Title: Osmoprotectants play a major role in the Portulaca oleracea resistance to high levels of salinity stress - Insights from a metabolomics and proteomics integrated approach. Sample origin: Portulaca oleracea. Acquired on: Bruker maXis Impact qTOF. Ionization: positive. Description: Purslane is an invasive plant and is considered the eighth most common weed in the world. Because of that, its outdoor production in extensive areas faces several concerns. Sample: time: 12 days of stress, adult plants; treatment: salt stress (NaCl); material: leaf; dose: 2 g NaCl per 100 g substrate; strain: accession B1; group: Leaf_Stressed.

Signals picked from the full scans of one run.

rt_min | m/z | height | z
4.73 | 639.496 | 6.7e3 | 1
4.73 | 409.383 | 2.9e3 | 1
4.74 | 655.469 | 9.2e3 | 1
4.74 | 634.541 | 6.8e3 | 1
4.74 | 415.430 | 5.8e3 | 1
4.79 | 445.368 | 2.7e3 | 1
4.82 | 427.394 | 3.7e3 | -
4.87 | 812.616 | 3.0e3 | 1
4.89 | 429.373 | 8.4e3 | -
4.91 | 430.376 | 3.3e3 | 1
4.92 | 414.270 | 2.7e3 | -
4.93 | 800.617 | 2.3e3 | -
4.96 | 920.558 | 5.3e3 | 1
4.96 | 852.570 | 4.4e3 | 1
4.97 | 784.583 | 2.0e4 | 1
5.00 | 762.602 | 4.1e5 | 1
5.01 | 800.557 | 4.5e3 | 1
5.06 | 383.367 | 4.6e3 | 1
5.07 | 844.687 | 2.1e4 | 1
5.07 | 882.643 | 5.2e3 | -
5.08 | 866.670 | 2.4e4 | 1
5.10 | 883.647 | 3.4e3 | -
5.15 | 811.602 | 2.5e3 | -
5.16 | 791.626 | 2.5e3 | -
5.17 | 788.617 | 7.3e4 | 1
5.17 | 810.598 | 4.3e3 | -
5.21 | 427.394 | 3.9e3 | -
5.26 | 633.472 | 2.9e3 | -
5.27 | 465.349 | 2.7e3 | -
5.31 | 632.474 | 6.3e3 | -
5.33 | 449.375 | 3.2e3 | -
5.34 | 444.421 | 3.5e3 | -
5.35 | 631.470 | 1.4e4 | -
5.35 | 615.496 | 2.0e4 | 1
5.35 | 610.541 | 1.8e4 | 1
5.35 | 337.274 | 3.3e3 | 1
5.35 | 575.504 | 2.4e3 | 1
5.36 | 313.274 | 4.4e3 | -
5.36 | 807.596 | 2.7e3 | 1
5.38 | 409.383 | 3.2e3 | -
5.40 | 323.149 | 3.9e3 | -
5.40 | 570.385 | 2.7e3 | 1
5.45 | 569.382 | 6.8e3 | -
5.46 | 636.556 | 7.0e3 | -
5.47 | 435.275 | 3.6e3 | -
5.48 | 397.384 | 3.2e4 | 1
5.48 | 547.400 | 9.1e3 | -
5.49 | 437.376 | 3.1e3 | -
5.50 | 305.139 | 7.8e3 | -
5.51 | 637.560 | 4.2e3 | 1
5.52 | 641.512 | 6.8e3 | 1
5.54 | 657.486 | 5.5e3 | 1
5.58 | 814.633 | 4.2e3 | 1
5.59 | 413.378 | 9.9e3 | 1
5.60 | 379.014 | 2.8e3 | -
5.60 | 489.807 | 3.3e3 | -
5.60 | 471.796 | 3.3e3 | -
5.65 | 858.703 | 2.2e3 | -
5.66 | 880.685 | 3.2e3 | 1
5.80 | 658.490 | 2.7e3 | 1
5.81 | 641.512 | 4.4e3 | 1
5.81 | 917.528 | 2.5e3 | -
5.82 | 657.486 | 5.5e3 | -
5.83 | 636.557 | 4.4e3 | -
5.84 | 961.525 | 2.3e3 | -
5.85 | 915.525 | 7.3e3 | 1
5.86 | 893.541 | 5.8e4 | 1
5.87 | 892.536 | 3.1e4 | -
5.87 | 960.522 | 2.8e3 | -
5.97 | 601.474 | 3.7e3 | -
5.97 | 313.274 | 2.3e3 | -
6.04 | 591.496 | 2.6e3 | -
6.05 | 585.356 | 6.6e3 | -
6.05 | 607.471 | 4.1e3 | -
6.05 | 471.796 | 2.3e3 | -
6.10 | 850.675 | 2.6e3 | -
6.17 | 451.358 | 6.3e3 | 1
6.21 | 329.172 | 2.7e3 | -
6.24 | 617.513 | 6.3e3 | 1
6.24 | 612.557 | 5.3e3 | 1
6.25 | 288.922 | 3.5e3 | -
6.25 | 633.486 | 6.7e3 | 1
6.27 | 872.720 | 5.8e3 | -
6.27 | 895.705 | 4.5e3 | 1
6.30 | 873.724 | 3.5e3 | -
6.30 | 894.702 | 7.5e3 | -
6.37 | 816.649 | 3.4e3 | -
6.38 | 601.475 | 7.5e3 | 1
6.39 | 580.546 | 5.6e3 | 1
6.39 | 585.501 | 4.8e3 | 1
6.47 | 750.627 | 5.5e3 | -
6.47 | 748.615 | 4.3e3 | -
6.47 | 471.795 | 2.3e3 | -
6.48 | 789.615 | 1.0e4 | -
6.49 | 806.593 | 1.1e4 | -
6.49 | 804.583 | 4.7e3 | -
6.50 | 784.661 | 1.3e4 | 1
6.50 | 766.632 | 2.4e3 | -
6.51 | 749.623 | 9.7e3 | -
6.51 | 788.609 | 6.6e3 | -
6.51 | 790.621 | 6.2e3 | 1
6.52 | 805.590 | 1.8e4 | -
6.52 | 807.594 | 4.9e3 | 1
6.61 | 644.531 | 2.6e3 | -
6.65 | 659.502 | 5.9e3 | 1
6.65 | 643.528 | 5.6e3 | -
6.65 | 638.573 | 5.7e3 | 1
6.66 | 483.493 | 9.0e3 | -
6.66 | 500.519 | 3.3e3 | 1
6.68 | 539.460 | 1.1e4 | 1
6.68 | 523.486 | 8.5e3 | 1
6.69 | 484.497 | 3.2e3 | -
6.69 | 518.531 | 2.4e3 | -
6.75 | 427.394 | 8.4e3 | 1
6.82 | 842.664 | 4.3e3 | 1
6.85 | 485.303 | 2.6e3 | -
7.05 | 1057.732 | 2.4e3 | -
7.10 | 1052.777 | 2.5e3 | 1
7.11 | 471.795 | 2.8e3 | -
7.11 | 489.806 | 2.4e3 | -
7.19 | 586.359 | 3.2e3 | -
7.34 | 903.563 | 2.4e3 | -
7.42 | 868.680 | 4.1e3 | 1
7.52 | 856.680 | 2.3e3 | -
7.55 | 414.431 | 2.5e3 | -
7.59 | 419.387 | 4.9e3 | 1
7.59 | 337.383 | 2.9e3 | -
7.67 | 645.543 | 2.3e3 | 1
7.68 | 661.518 | 2.7e3 | 1
7.79 | 844.679 | 2.7e3 | 1
8.11 | 828.648 | 3.0e3 | 1
8.31 | 870.695 | 9.0e3 | -
8.33 | 871.699 | 5.9e3 | -
8.38 | 471.796 | 5.6e3 | -
8.38 | 489.807 | 5.1e3 | -
8.38 | 499.899 | 3.2e3 | -
8.38 | 453.785 | 2.9e3 | -
8.38 | 336.966 | 2.8e3 | -
8.38 | 513.843 | 2.3e3 | -
8.47 | 798.640 | 3.3e3 | -
8.47 | 820.573 | 2.8e3 | -
8.50 | 799.643 | 2.3e3 | -
8.52 | 819.569 | 4.5e3 | -
8.60 | 294.939 | 4.0e3 | -
8.67 | 805.584 | 2.8e3 | -
9.07 | 552.559 | 4.0e3 | -
9.08 | 587.596 | 4.7e3 | 1
9.08 | 607.522 | 1.8e4 | 1
9.09 | 551.556 | 8.7e3 | -
9.09 | 592.551 | 4.8e3 | -
9.10 | 586.593 | 9.7e3 | -
9.10 | 568.582 | 5.5e3 | 1
9.11 | 884.711 | 3.2e3 | -
9.12 | 591.548 | 1.1e4 | -
9.16 | 787.600 | 6.9e3 | 1
9.18 | 747.608 | 5.7e3 | 1
9.28 | 803.575 | 9.1e3 | 1
9.30 | 784.652 | 2.7e3 | -
9.38 | 872.711 | 6.8e3 | 1
9.42 | 782.645 | 1.1e4 | 1
9.51 | 442.463 | 7.2e3 | -
9.53 | 447.418 | 7.6e3 | -
9.54 | 365.415 | 5.8e3 | 1
9.54 | 425.436 | 5.1e3 | -
9.56 | 448.422 | 2.5e3 | -
9.57 | 443.466 | 3.0e3 | -
9.61 | 648.608 | 3.2e3 | 1
9.65 | 888.564 | 7.5e3 | -
9.67 | 924.512 | 8.5e3 | -
9.67 | 908.538 | 9.8e3 | -
9.69 | 885.553 | 1.2e5 | 1
9.69 | 923.508 | 1.3e4 | -
9.70 | 907.535 | 1.4e4 | -
9.70 | 909.541 | 3.8e3 | 1
9.71 | 925.513 | 3.9e3 | 1
9.84 | 692.635 | 6.9e3 | 1
9.87 | 715.568 | 2.9e3 | -
9.96 | 898.727 | 4.1e3 | -
9.98 | 899.731 | 2.7e3 | -
10.05 | 697.590 | 6.1e3 | 1
10.09 | 397.383 | 5.9e3 | -
10.11 | 471.796 | 2.7e3 | -
10.12 | 713.564 | 1.0e4 | -
10.23 | 489.806 | 3.2e3 | -
10.23 | 471.796 | 3.0e3 | -
10.23 | 886.726 | 2.6e3 | -
10.23 | 453.785 | 2.3e3 | -
10.34 | 714.568 | 6.9e3 | -
10.53 | 803.574 | 2.7e3 | 1
10.57 | 805.589 | 2.4e3 | 1
10.62 | 789.614 | 2.4e3 | 1
10.85 | 471.796 | 4.7e3 | -
10.85 | 350.983 | 4.3e3 | -
10.85 | 489.807 | 4.0e3 | -
10.85 | 336.967 | 2.9e3 | -
10.85 | 322.951 | 2.7e3 | -
10.85 | 531.852 | 2.4e3 | -
11.10 | 900.743 | 2.8e3 | -
11.10 | 489.807 | 2.5e3 | -
11.10 | 379.016 | 2.3e3 | -
